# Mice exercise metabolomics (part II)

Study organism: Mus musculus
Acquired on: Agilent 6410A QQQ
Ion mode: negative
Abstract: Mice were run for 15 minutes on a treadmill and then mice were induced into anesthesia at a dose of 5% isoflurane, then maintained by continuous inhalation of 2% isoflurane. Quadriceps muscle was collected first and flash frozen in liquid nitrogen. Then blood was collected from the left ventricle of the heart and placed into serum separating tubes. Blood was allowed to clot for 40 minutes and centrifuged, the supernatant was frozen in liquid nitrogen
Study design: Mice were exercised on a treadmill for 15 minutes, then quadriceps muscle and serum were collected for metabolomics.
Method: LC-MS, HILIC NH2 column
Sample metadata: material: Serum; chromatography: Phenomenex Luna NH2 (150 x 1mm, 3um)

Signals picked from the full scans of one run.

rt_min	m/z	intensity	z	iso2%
21.29	505.992	2.5e3	-	-
21.29	426.025	1.1e3	-	-
21.31	233.052	1.7e3	-	-
21.32	249.029	2.3e3	-	-
21.32	177.047	1.6e3	-	-
21.32	395.874	1.3e3	-	-
21.37	285.056	2.0e3	-	-
21.39	174.066	1.4e3	-	-
21.41	214.923	2.1e3	-	-
21.41	272.890	1.8e3	-	-
21.42	270.935	1.8e3	-	-
21.44	293.898	2.6e3	-	-
21.44	165.030	1.6e3	-	-
21.44	197.002	1.4e3	-	-
21.44	313.938	1.1e3	-	-
21.44	263.045	1.0e3	-	-
21.46	306.084	2.1e3	-	-
21.46	267.072	1.0e3	-	-
21.47	272.888	2.3e3	-	-
21.47	176.938	1.4e3	-	-
21.49	253.030	1.9e3	-	-
21.49	192.958	1.4e3	-	-
21.49	196.918	1.4e3	-	-
21.51	285.106	2.5e3	-	-
21.51	330.907	1.3e3	-	-
21.54	440.880	1.4e3	-	-
21.54	283.273	1.4e3	1	-
21.56	308.845	1.2e3	-	-
21.57	157.130	1.6e3	-	-
21.59	293.896	2.5e3	-	-
21.59	288.916	2.0e3	-	-
21.59	212.919	1.4e3	-	-
21.61	270.940	2.0e3	-	-
21.61	249.030	1.8e3	-	-
21.61	165.030	1.6e3	-	-
21.61	196.999	1.2e3	-	-
21.62	214.920	2.2e3	-	-
21.62	191.028	1.8e3	-	-
21.62	248.874	1.4e3	-	-
21.62	209.074	1.1e3	-	-
21.64	395.872	1.5e3	-	-
21.64	174.067	1.2e3	-	-
21.64	259.928	1.1e3	-	-
21.66	150.954	1.2e3	-	-
21.66	117.004	1.0e3	-	-
21.67	192.960	1.3e3	-	-
21.69	155.067	1.2e3	-	-
21.71	233.055	1.9e3	-	-
21.71	137.943	1.7e3	-	-
21.71	254.967	1.2e3	-	-
21.72	330.903	1.4e3	-	-
21.74	177.046	1.8e3	-	-
21.74	220.897	1.4e3	-	-
21.76	195.043	1.1e3	-	-
21.77	270.935	1.9e3	-	-
21.77	248.979	1.3e3	-	-
21.77	192.077	1.1e3	-	-
21.77	318.893	1.1e3	-	-
21.79	196.918	1.5e3	-	-
21.79	174.065	1.4e3	-	-
21.81	247.061	1.4e3	-	-
21.82	288.921	2.2e3	-	-
21.82	270.939	2.1e3	-	-
21.84	248.877	1.4e3	-	-
21.84	330.908	1.1e3	-	-
21.84	195.040	1.1e3	-	-
21.86	214.923	1.8e3	-	-
21.86	257.933	1.7e3	-	-
21.87	193.061	1.8e3	-	-
21.87	197.003	1.3e3	-	-
21.89	254.964	1.4e3	-	-
21.89	259.931	1.2e3	-	-
21.91	456.839	1.9e3	-	-
21.91	283.271	1.6e3	-	-
21.92	212.921	1.4e3	-	-
21.92	196.914	1.4e3	-	-
21.92	364.896	1.3e3	-	-
21.92	254.912	1.3e3	-	-
21.94	253.028	2.1e3	-	-
21.94	249.031	1.8e3	-	-
21.94	192.963	1.2e3	-	-
21.96	500.847	1.0e3	-	-
21.99	414.879	2.4e3	-	-
22.01	209.077	1.2e3	-	-
22.01	174.065	1.2e3	-	-
22.04	176.936	1.6e3	-	-
22.04	260.926	1.0e3	-	-
22.06	233.050	1.9e3	-	-
22.07	220.894	1.4e3	-	-
22.11	312.905	1.9e3	-	-
22.11	257.930	1.8e3	-	-
22.11	345.020	1.1e3	-	-
22.12	208.075	3.5e3	-	-
22.12	176.938	1.6e3	-	-
22.12	177.043	1.4e3	-	-
22.12	248.979	1.2e3	-	-
22.12	196.999	1.1e3	-	-
22.14	288.916	2.0e3	-	-
22.14	195.039	1.6e3	-	-
22.16	121.036	1.6e3	-	-
